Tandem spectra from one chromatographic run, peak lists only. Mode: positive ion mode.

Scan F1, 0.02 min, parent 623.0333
peaks = [(125.992,346),(245.938,349),(267.940,340),(269.940,410),(287.948,459),(289.942,531),(290.929,501),(291.938,549),(331.951,919),(333.952,412),(349.958,329),(351.960,989),(353.952,450),(373.966,427),(393.970,2321),(395.970,461),(413.977,1501),(414.959,373),(415.974,1416),(455.987,1835),(457.983,648),(475.991,2315),(477.988,4013),(478.979,544),(540.006,10000),(541.006,1196),(558.017,3764),(559.021,499),(623.033,9663)]

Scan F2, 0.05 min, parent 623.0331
peaks = [(125.992,500),(269.937,387),(287.946,424),(289.941,800),(290.929,403),(309.953,350),(311.948,374),(329.955,481),(331.955,1124),(333.952,439),(351.959,928),(352.945,355),(353.955,530),(373.960,553),(393.970,1958),(395.968,572),(413.975,1508),(415.971,1438),(455.983,1567),(457.980,698),(475.992,2478),(477.989,3762),(478.985,550),(540.007,10000),(541.005,1223),(558.016,3251),(559.023,427),(623.032,9830)]

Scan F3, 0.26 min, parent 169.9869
peaks = [(95.064,2236),(96.063,1073),(104.953,598),(120.968,623),(124.070,762),(134.062,10000),(135.065,803),(152.067,1949),(155.072,549)]

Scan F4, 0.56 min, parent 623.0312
peaks = [(125.992,387),(269.938,364),(287.946,406),(289.944,914),(290.927,418),(291.939,472),(311.945,359),(329.959,596),(331.954,1114),(333.944,520),(349.959,424),(351.959,901),(353.952,516),(371.957,443),(373.964,586),(393.967,2075),(395.964,417),(411.978,323),(413.977,1668),(415.971,1552),(416.955,409),(455.986,1883),(457.981,654),(475.993,2667),(477.987,4075),(478.984,441),(539.896,590),(540.007,10000),(541.009,1161),(558.016,2833),(623.031,9857)]

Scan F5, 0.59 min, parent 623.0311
peaks = [(125.992,376),(247.929,449),(287.950,570),(289.942,746),(290.928,414),(309.953,393),(329.962,320),(331.951,1182),(333.943,493),(349.964,369),(351.958,825),(352.944,320),(353.954,413),(391.970,317),(393.971,2370),(395.961,386),(413.977,1591),(415.972,1578),(416.970,313),(455.981,1783),(457.983,353),(475.993,2455),(477.990,4118),(478.991,449),(540.006,10000),(541.010,1331),(558.017,3439),(559.018,617),(623.030,8552)]

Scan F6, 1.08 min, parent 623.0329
peaks = [(125.993,373),(269.939,482),(274.933,387),(287.949,512),(289.945,894),(290.931,548),(291.939,444),(309.947,345),(311.951,395),(329.960,519),(331.953,1481),(333.952,464),(351.958,928),(353.953,498),(373.964,355),(393.968,2225),(395.972,420),(411.980,398),(413.978,1730),(415.974,1588),(455.987,2170),(457.982,663),(475.993,2339),(477.987,4128),(478.985,495),(494.007,451),(540.006,10000),(541.008,1409),(558.016,3554),(559.018,453),(623.033,9725)]

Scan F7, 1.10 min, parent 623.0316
peaks = [(125.992,395),(204.976,447),(245.939,359),(267.943,411),(269.935,395),(287.942,534),(289.943,684),(290.926,470),(291.941,422),(311.946,344),(329.959,499),(331.955,1308),(333.943,431),(349.966,384),(351.958,816),(353.954,470),(373.958,367),(393.970,2275),(395.968,574),(413.976,1526),(414.967,390),(415.972,1493),(455.986,1869),(457.984,587),(475.992,2605),(477.991,4131),(478.995,465),(493.999,341),(540.006,9769),(541.005,1070),(558.017,3429),(559.018,427),(623.031,10000)]

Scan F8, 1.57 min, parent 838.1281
peaks = [(144.081,2150),(158.014,482),(217.101,2969),(415.973,561),(621.925,834),(622.033,10000),(623.027,1804),(624.030,582),(643.986,489),(644.025,719)]

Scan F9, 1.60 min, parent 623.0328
peaks = [(125.994,563),(204.975,443),(247.935,383),(269.937,574),(274.934,344),(289.942,805),(290.931,413),(309.953,360),(311.946,340),(329.957,516),(331.952,1113),(351.955,885),(352.946,392),(353.957,571),(373.963,508),(391.973,421),(393.968,2302),(395.965,438),(413.978,1505),(415.970,1288),(416.965,368),(455.984,1963),(457.980,841),(475.994,2308),(477.987,4226),(478.988,576),(540.006,9083),(541.012,1121),(558.018,3340),(559.009,382),(623.031,10000)]

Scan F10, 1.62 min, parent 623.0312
peaks = [(125.994,399),(267.940,326),(269.935,392),(287.946,552),(289.943,778),(290.928,442),(291.942,387),(309.951,331),(311.945,330),(329.959,745),(331.953,1083),(333.948,489),(349.962,322),(351.960,901),(352.947,393),(353.956,580),(354.940,341),(373.964,478),(391.975,460),(393.969,2329),(395.964,551),(413.978,1312),(415.973,1531),(455.987,2232),(457.983,754),(475.995,2273),(477.989,4276),(478.987,472),(540.006,10000),(541.011,1233),(558.015,2895),(559.021,341),(623.032,8867)]

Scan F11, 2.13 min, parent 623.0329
peaks = [(125.992,338),(204.972,312),(245.938,430),(269.941,460),(287.944,378),(289.941,588),(290.931,362),(291.936,485),(309.947,373),(311.945,497),(329.959,403),(331.954,1381),(333.945,349),(349.963,436),(351.959,756),(353.951,378),(373.962,593),(391.970,312),(393.970,2560),(395.966,388),(413.974,1547),(415.972,1294),(416.969,353),(455.987,2257),(456.990,358),(457.985,749),(475.995,2376),(477.990,3974),(478.983,458),(494.004,321),(540.006,10000),(541.008,1214),(558.017,3386),(559.027,520),(623.033,9118)]

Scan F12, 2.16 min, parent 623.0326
peaks = [(125.992,329),(204.978,298),(267.941,352),(269.935,599),(287.943,412),(289.946,910),(290.929,475),(291.942,392),(309.949,326),(311.946,360),(329.956,502),(331.952,1034),(333.948,399),(349.963,325),(351.959,873),(352.941,332),(353.953,431),(373.966,364),(391.973,298),(393.971,2161),(395.960,386),(411.983,334),(413.977,1499),(415.974,1191),(416.958,302),(455.984,1919),(457.985,717),(475.996,2264),(477.990,3434),(478.980,517),(540.005,10000),(541.009,1164),(558.019,3216),(559.018,453),(623.033,9375)]

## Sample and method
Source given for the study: animalia
Mass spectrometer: maXis
Preparation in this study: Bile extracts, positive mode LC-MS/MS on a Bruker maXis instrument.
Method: positive mode LC-MS/MS, maXis
Material: bile
Title: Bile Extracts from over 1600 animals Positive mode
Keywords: Bile Acids, Animals, Bile Salts
